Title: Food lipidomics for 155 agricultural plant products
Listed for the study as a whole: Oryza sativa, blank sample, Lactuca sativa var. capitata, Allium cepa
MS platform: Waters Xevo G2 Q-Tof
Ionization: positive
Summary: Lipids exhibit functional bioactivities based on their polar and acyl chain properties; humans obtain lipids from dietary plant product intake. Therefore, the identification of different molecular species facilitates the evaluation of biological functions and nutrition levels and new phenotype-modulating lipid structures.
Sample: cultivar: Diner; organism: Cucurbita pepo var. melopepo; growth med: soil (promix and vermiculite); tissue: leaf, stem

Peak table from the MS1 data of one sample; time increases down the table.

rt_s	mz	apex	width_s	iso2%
679	536.429	7.7e2	2	-
679	914.832	6.5e2	2	-
679	690.503	6.1e2	2	-
679	1244.029	5.2e2	2	-
679	1246.066	4.9e2	2	-
679	118.088	3.2e2	1	-
679	241.203	3.2e2	4	-
680	573.505	5.3e2	2	-
680	188.960	1.0e3	3	-
680	798.774	4.3e2	3	-
680	129.096	3.7e2	3	-
680	918.915	3.6e2	3	-
680	391.288	1.4e3	3	-
680	409.381	9.8e2	5	-
680	871.566	5.8e2	2	-
680	279.160	8.3e2	2	-
680	1048.994	4.6e2	2	-
681	171.151	3.9e2	3	-
681	170.132	1.1e3	3	-
681	1245.053	8.0e2	3	-
681	778.550	5.6e2	2	-
681	772.788	5.2e2	5	-
681	714.515	3.6e2	3	-
681	893.552	5.8e2	2	-
681	1035.952	3.5e2	2	-
682	129.104	6.2e2	2	-
682	689.502	5.5e2	5	-
682	873.569	3.2e2	2	-
682	392.287	5.4e2	5	-
682	712.470	4.5e2	2	-
682	338.339	3.9e2	4	-
682	342.265	3.8e2	2	-
682	1047.946	3.4e2	2	-
682	118.085	3.7e2	6	-
682	671.464	3.4e2	5	-
683	772.800	7.8e2	2	-
683	773.787	5.9e2	2	-
683	757.568	3.8e2	2	-
683	871.570	6.8e2	3	-
684	241.200	3.2e2	5	-
684	207.161	4.0e2	3	-
684	536.440	3.9e2	2	-
685	871.596	5.5e2	2	-
685	696.466	3.8e2	2	-
685	691.506	3.5e2	2	-
685	167.037	5.3e2	2	-
686	710.492	5.5e2	2	-
686	170.130	1.4e3	12	-
686	409.376	3.9e2	1	-
687	757.553	3.6e2	1	-
687	190.953	6.0e2	2	-
687	984.900	5.1e2	1	-
687	695.451	3.6e2	4	-
687	892.536	3.5e2	3	-
687	688.495	9.3e2	5	-
687	893.527	5.1e2	2	-
687	690.512	4.9e2	3	-
687	694.452	3.5e2	3	-
688	536.432	4.5e2	7	-
688	689.500	6.0e2	4	-
688	714.510	5.9e2	4	-
688	872.578	5.7e2	5	-
688	688.517	4.6e2	3	-
688	712.490	4.6e2	2	-
688	118.086	4.5e2	2	-
688	149.024	1.2e3	9	-
688	279.155	5.0e2	2	-
688	209.083	3.1e2	2	-
689	982.923	6.6e2	3	-
689	893.544	5.3e2	6	-
689	338.341	5.1e2	2	-
690	932.920	1.2e3	5	-
690	171.151	5.1e2	3	-
690	712.499	4.6e2	2	-
690	958.953	4.4e2	1	-
690	934.903	3.4e2	2	-
690	427.378	3.5e2	2	-
690	688.502	8.9e2	5	-
690	129.102	4.6e2	2	-
690	756.559	4.3e2	4	-
690	693.450	4.3e2	3	-
690	169.130	3.8e2	3	-
690	688.482	8.0e2	2	-
690	959.953	4.6e2	2	-
691	933.919	7.6e2	6	-
691	125.107	3.4e2	2	-
691	392.278	3.3e2	2	-
691	695.455	3.4e2	2	-
691	958.933	7.0e2	3	-
691	167.034	5.4e2	5	-
691	714.499	3.9e2	2	-
691	279.160	3.8e2	5	-
691	713.502	3.2e2	3	-
692	958.911	5.2e2	2	-
692	712.483	4.3e2	2	-
692	207.166	3.8e2	2	-
692	934.933	3.5e2	2	-
692	778.544	5.0e2	1	-
692	129.104	4.5e2	2	-
692	960.920	5.2e2	2	-
692	934.914	3.6e2	2	-
693	111.091	5.3e2	2	-
693	892.523	3.1e2	2	-
693	871.567	1.0e3	2	-
693	392.277	4.5e2	2	-
693	690.515	4.2e2	4	-
694	167.038	3.6e2	2	-
694	392.293	4.7e2	5	-
694	689.486	6.4e2	1	-
694	716.515	3.4e2	2	-
695	190.956	9.5e2	3	-
695	893.538	6.1e2	3	-
695	671.460	5.8e2	2	-
695	690.499	5.7e2	5	-
695	129.102	5.3e2	5	-
695	167.034	4.0e2	2	-
695	1328.195	3.3e2	3	-
695	241.204	3.6e2	2	-
696	338.340	4.5e2	2	-
696	1026.977	3.2e2	2	-
696	536.437	4.5e2	9	-
696	392.281	4.5e2	3	-
696	893.522	4.3e2	2	-
696	959.948	5.3e2	3	-
696	690.512	4.8e2	2	-
696	986.961	4.0e2	2	-
696	695.459	3.6e2	3	-
697	149.931	1.2e3	13	-
697	1114.011	8.2e2	3	-
697	171.152	4.4e2	5	-
697	573.490	3.4e2	5	-
697	872.560	4.5e2	4	-
697	756.543	3.8e2	3	-
697	872.582	5.1e2	2	-
697	129.105	3.8e2	2	-
698	710.476	4.4e2	2	-
698	279.158	4.2e2	4	-
698	1115.044	3.3e2	1	-
698	893.539	7.0e2	3	-
698	1201.887	3.0e2	2	86
698	190.959	8.9e2	5	-
699	690.498	4.7e2	2	-
699	190.960	9.0e2	3	-
699	207.157	3.2e2	2	-
700	1114.017	1.4e3	3	-
700	1111.848	5.5e2	2	-
700	171.151	4.9e2	3	-
700	1155.023	3.7e2	2	-
700	1065.013	8.9e2	2	-
700	1025.974	9.9e2	3	-
700	1049.974	4.4e2	1	-
700	693.449	4.0e2	6	-
700	241.203	3.9e2	4	-
700	671.461	3.3e2	4	-
701	167.034	4.4e2	5	-
701	893.525	4.6e2	2	-
701	209.078	3.2e2	2	-
701	409.385	3.0e2	2	-
701	1025.956	7.4e2	2	-
701	1154.055	4.3e2	2	-
701	694.452	3.7e2	1	-
701	111.093	3.1e2	2	-
701	710.472	4.0e2	5	-
702	1111.828	6.2e2	3	-
702	714.498	6.0e2	2	-
702	1027.926	3.9e2	2	-
702	690.501	7.6e2	2	-
702	573.483	6.4e2	1	-
702	171.143	4.3e2	2	-
702	1155.038	3.4e2	2	-
702	279.160	3.1e2	2	-
703	1049.996	9.9e2	2	-
703	1066.010	7.6e2	2	-
703	1027.009	5.4e2	2	-
703	1050.958	3.4e2	2	-
703	1155.070	3.1e2	2	-
703	409.381	3.6e2	1	-
704	689.503	4.8e2	3	-
704	1112.842	7.9e2	4	-
704	892.533	6.8e2	2	-
704	985.984	9.2e2	2	-
704	188.957	8.5e2	2	-
704	695.463	5.2e2	4	-
704	1048.977	1.5e3	5	-
704	1066.002	5.4e2	8	-
704	712.491	5.4e2	6	-
704	714.504	4.9e2	2	-
704	710.489	3.9e2	4	-
704	756.580	3.4e2	4	-
705	1113.839	1.2e3	7	50
705	1050.987	7.8e2	2	-
705	689.488	5.1e2	4	-
705	338.336	5.0e2	4	-
705	872.579	3.9e2	5	-
705	171.148	3.4e2	5	-
705	1114.878	4.9e2	3	-
706	871.587	5.5e2	2	-
706	392.284	4.7e2	9	-
706	167.031	5.0e2	5	-
706	391.282	1.4e3	3	-
706	690.516	9.9e2	1	-
707	170.127	1.1e3	11	-
707	716.522	3.8e2	2	-
707	1095.080	5.4e2	2	-
707	756.560	5.3e2	4	-
707	714.517	3.2e2	2	-
707	129.100	5.3e2	7	-
707	219.172	4.1e2	3	-
707	536.434	4.1e2	3	-
708	688.488	1.2e3	10	-
708	1113.866	3.2e2	2	-
708	1050.001	7.6e2	2	-
708	167.035	4.1e2	4	-
708	279.156	4.0e2	6	-
708	711.476	3.6e2	2	-
708	671.475	6.6e2	4	-
708	689.527	6.0e2	2	-
708	171.144	4.7e2	2	-
709	757.549	3.5e2	3	-
709	169.131	3.1e2	4	-
709	207.157	3.9e2	3	-
709	1025.994	3.9e2	3	-
709	714.499	3.7e2	4	-
709	129.097	3.1e2	1	-
710	409.381	5.1e2	3	-
710	756.551	3.7e2	3	-
710	199.170	3.4e2	2	-
711	190.956	9.8e2	9	-
711	536.446	6.4e2	3	-
711	712.508	3.7e2	3	-
711	573.492	4.8e2	3	-
711	894.557	3.1e2	2	-
712	693.445	5.4e2	8	-
712	872.586	4.7e2	3	-
713	893.544	3.9e2	10	-
713	190.953	7.9e2	2	-
713	167.031	5.5e2	3	-
713	125.104	3.3e2	3	-
714	872.576	3.9e2	2	-
714	688.477	1.3e3	1	-
714	712.484	6.3e2	2	-
714	710.476	4.8e2	11	-
714	392.282	4.8e2	2	-
714	713.497	4.1e2	1	-
714	756.535	3.1e2	3	-
715	279.158	4.6e2	2	-
715	672.457	3.9e2	2	-
715	147.929	1.2e3	13	-
715	129.101	6.6e2	3	-
715	714.496	3.9e2	3	-
715	392.294	3.3e2	3	-
715	920.922	3.2e2	3	-
716	139.120	4.4e2	2	-
716	871.590	7.0e2	2	-
716	409.382	6.1e2	2	-
716	695.469	3.5e2	2	-
717	690.516	4.5e2	3	-
717	894.559	3.3e2	4	-
717	872.581	6.1e2	3	-
717	1063.011	4.9e2	2	-
717	241.202	3.7e2	4	-
717	894.541	3.5e2	4	-
717	695.456	3.3e2	2	-
718	871.579	6.5e2	7	-
718	118.085	3.6e2	4	-
718	895.553	3.1e2	1	-
718	756.553	3.9e2	4	-
718	170.129	1.3e3	4	-
718	688.499	1.1e3	3	-
718	409.384	5.2e2	3	-
718	129.102	3.7e2	1	-
719	710.487	3.8e2	3	-
719	207.153	3.5e2	5	-
719	279.160	3.2e2	3	-
719	712.509	3.0e2	2	-
719	712.496	5.5e2	11	-
720	190.955	7.6e2	5	-
720	536.439	5.1e2	6	-
720	149.932	7.5e2	2	-
720	893.560	6.4e2	3	-
720	188.958	1.0e3	7	-
721	118.085	3.4e2	3	-
721	756.566	3.4e2	3	-
721	872.564	3.2e2	1	-
722	167.035	4.8e2	5	-
722	892.532	3.2e2	2	-
722	413.273	3.1e2	2	-
722	167.032	5.1e2	3	-
722	1064.008	4.4e2	2	-
722	800.813	3.8e2	2	-
722	756.550	3.6e2	2	-
722	129.101	3.9e2	3	-
722	688.487	1.3e3	3	-
722	893.544	6.3e2	1	-
722	241.207	5.5e2	2	-
722	872.588	3.5e2	2	-
723	690.511	5.0e2	2	-
723	392.287	4.1e2	4	-
723	695.464	3.1e2	2	-
724	171.148	3.9e2	2	-
724	279.154	4.7e2	4	-
724	756.563	3.1e2	3	-
725	871.590	1.0e3	2	-
725	1053.010	6.3e2	2	-
725	872.567	3.9e2	3	-
725	711.475	3.3e2	5	-
726	279.164	4.5e2	2	-
726	338.341	3.6e2	3	-
726	1094.016	3.2e2	2	-
726	711.486	3.7e2	2	-
726	871.568	8.0e2	4	-
726	893.531	4.7e2	2	-
726	871.550	5.3e2	3	-
726	573.479	5.1e2	2	-
726	693.444	4.8e2	3	-
726	1092.031	3.0e2	2	-
727	1116.030	4.2e2	2	-
727	199.168	3.7e2	3	-
727	536.433	3.9e2	6	-
727	169.131	3.9e2	2	-
727	713.481	3.8e2	2	-
727	171.151	3.1e2	3	-
727	279.158	3.7e2	1	-
727	409.378	4.1e2	1	-
728	689.486	5.5e2	2	-
728	690.512	5.3e2	2	-
728	1093.045	3.2e2	2	-
728	892.527	3.8e2	1	-
728	1049.826	3.2e2	3	-
728	188.958	9.0e2	3	-
728	714.511	3.7e2	7	-
728	894.532	3.4e2	2	-
729	190.959	1.2e3	16	-
729	1004.006	3.7e2	3	-
729	129.102	3.4e2	2	-
729	537.442	3.1e2	2	-
730	872.589	3.3e2	4	-
730	695.468	3.0e2	3	-
730	963.965	4.8e2	2	-
730	756.546	4.3e2	2	-
730	573.483	3.5e2	3	-
730	986.976	3.4e2	2	-
730	689.486	7.8e2	3	-
730	1355.219	3.1e2	1	-
731	1001.985	6.3e2	4	-
731	279.159	3.7e2	2	-
731	188.959	9.2e2	5	-
731	207.160	5.2e2	1	-
731	1002.984	4.5e2	4	-
732	871.580	6.6e2	3	-
732	717.437	3.8e2	2	-
732	986.960	9.9e2	5	-
732	871.565	8.6e2	9	-
732	712.493	6.4e2	5	-
732	209.082	5.3e2	2	-
732	199.168	3.6e2	2	-
732	692.519	3.1e2	2	-
732	689.498	5.7e2	5	-
733	129.100	3.2e2	3	-
733	872.584	4.8e2	4	-
733	1004.004	3.3e2	2	-
733	690.508	5.5e2	3	-
733	987.964	5.7e2	6	-
733	970.939	3.9e2	3	-
734	392.289	6.4e2	6	-
734	778.543	3.7e2	2	-
734	756.551	3.1e2	2	-
734	695.436	3.3e2	3	-
734	111.091	3.2e2	1	-
734	710.474	5.8e2	17	-
734	871.594	5.5e2	2	-
734	965.876	4.2e2	2	-
734	1052.966	3.3e2	2	-
735	893.557	3.2e2	2	-
735	129.102	6.3e2	2	-
735	149.930	1.2e3	2	-
736	167.033	5.3e2	8	-
736	671.461	3.4e2	2	-
736	535.430	4.3e2	1	-
736	689.487	5.8e2	3	-
736	693.427	3.5e2	2	-
737	409.375	4.5e2	1	-
737	118.085	3.2e2	2	-
737	715.515	5.4e2	2	-
738	188.958	1.5e3	4	-
738	241.208	3.2e2	2	-
738	391.285	1.5e3	5	-
738	1135.089	3.6e2	6	-
738	872.548	3.1e2	3	-
738	892.552	3.0e2	1	-
739	872.585	5.0e2	3	-
739	279.157	4.4e2	5	-
739	756.553	4.6e2	3	-
740	241.203	5.4e2	3	-
740	986.946	3.8e2	2	-
740	171.146	3.1e2	4	-
740	392.290	4.6e2	2	-
740	714.514	3.3e2	2	-
740	690.494	7.1e2	4	-
740	118.085	3.8e2	4	-
